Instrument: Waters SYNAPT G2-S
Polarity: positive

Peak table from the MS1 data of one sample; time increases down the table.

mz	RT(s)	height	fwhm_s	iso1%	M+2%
761.565	611	2.4e2	44	-	-
438.857	611	2.2e2	84	-	-
182.058	615	1.7e3	171	-	-
174.128	615	1.0e3	255	-	-
158.097	615	7.3e2	71	-	-
427.339	615	6.5e2	32	-	-
229.069	615	5.4e2	85	-	-
120.082	615	4.0e2	40	-	-
229.104	615	3.6e2	53	-	-
287.147	615	3.6e2	60	-	-
244.925	615	2.7e2	44	-	-
163.087	615	1.7e2	40	-	-
245.138	620	3.6e2	44	-	-
150.977	620	2.8e2	144	-	-
337.232	620	2.7e2	28	-	-
327.381	620	2.6e2	53	-	-
259.150	620	2.3e2	36	-	-
267.095	620	1.9e2	40	-	-
182.078	620	1.7e2	16	-	-
192.150	620	1.7e2	23	-	-
514.873	623	5.6e2	159	-	-
204.125	623	2.9e2	63	-	-
420.886	623	2.8e2	79	-	-
285.129	623	2.7e2	44	-	-
195.122	623	2.5e2	25	-	-
396.870	623	2.4e2	28	-	-
122.072	623	2.2e2	87	-	-
405.172	628	9.5e2	128	-	-
261.131	628	9.3e2	176	-	-
331.207	628	6.1e2	31	-	-
151.098	628	4.8e2	92	-	-
178.134	628	4.7e2	117	-	-
352.898	628	4.5e2	40	-	-
302.078	628	3.9e2	28	-	-
192.113	628	3.9e2	92	-	-
630.789	628	3.0e2	28	-	-
199.094	628	3.0e2	43	-	-
273.167	631	1.8e3	239	-	-
524.357	631	1.5e3	16	-	-
213.146	631	8.0e2	155	-	-
135.092	631	3.3e2	20	-	-
241.176	631	2.8e2	107	-	-
317.121	635	2.8e3	244	-	-
213.110	635	1.1e3	116	-	-
271.151	635	8.1e2	107	-	-
557.092	635	6.6e2	53	-	-
402.359	635	4.0e2	31	-	-
201.112	635	3.4e2	92	-	-
262.180	635	2.9e2	23	-	-
164.127	635	2.6e2	23	-	-
138.092	635	2.6e2	25	-	-
132.080	635	1.7e2	20	-	-
178.123	639	4.5e2	56	-	-
167.082	639	3.5e2	33	-	-
227.127	639	3.4e2	49	-	-
165.139	639	3.3e2	92	-	-
504.845	639	3.0e2	115	-	-
215.126	643	2.3e3	252	-	-
638.215	643	1.0e3	16	-	-
786.819	643	3.4e2	52	-	-
489.195	643	2.9e2	75	-	-
227.125	643	2.8e2	31	-	-
520.819	643	2.7e2	76	-	-
168.111	643	2.6e2	20	-	-
360.243	648	1.1e3	168	-	-
301.162	648	6.9e2	105	-	-
598.833	648	5.9e2	35	-	-
303.105	648	5.4e2	181	-	-
285.130	648	4.4e2	108	-	-
135.003	648	3.1e2	137	-	-
140.069	648	2.7e2	64	-	-
435.168	648	2.7e2	88	-	-
304.299	648	2.5e2	76	-	-
705.132	648	2.4e2	33	-	-
245.115	648	2.3e2	36	-	-
640.822	648	2.2e2	31	-	-
559.091	648	2.1e2	48	-	-
207.096	648	2.0e2	56	-	-
201.074	651	1.1e3	128	-	-
614.814	651	4.7e2	15	-	-
347.130	651	4.5e2	125	-	-
218.108	651	4.4e2	76	-	-
650.848	651	4.3e2	72	-	-
550.630	651	2.6e2	48	-	-
562.799	651	2.6e2	28	-	-
250.177	651	2.5e2	36	-	-
103.076	651	2.5e2	48	-	-
706.135	651	1.8e2	36	-	-
441.297	656	2.8e3	23	30	-
383.127	656	8.6e2	28	-	-
230.143	656	7.8e2	104	-	-
421.146	656	7.8e2	100	-	-
367.151	656	6.6e2	23	-	-
718.833	656	4.7e2	87	-	-
566.886	656	4.1e2	43	-	-
285.203	656	3.8e2	153	-	-
609.261	656	3.7e2	92	-	-
179.129	656	2.9e2	56	-	-
168.138	656	2.4e2	39	-	-
293.172	656	2.0e2	51	-	-
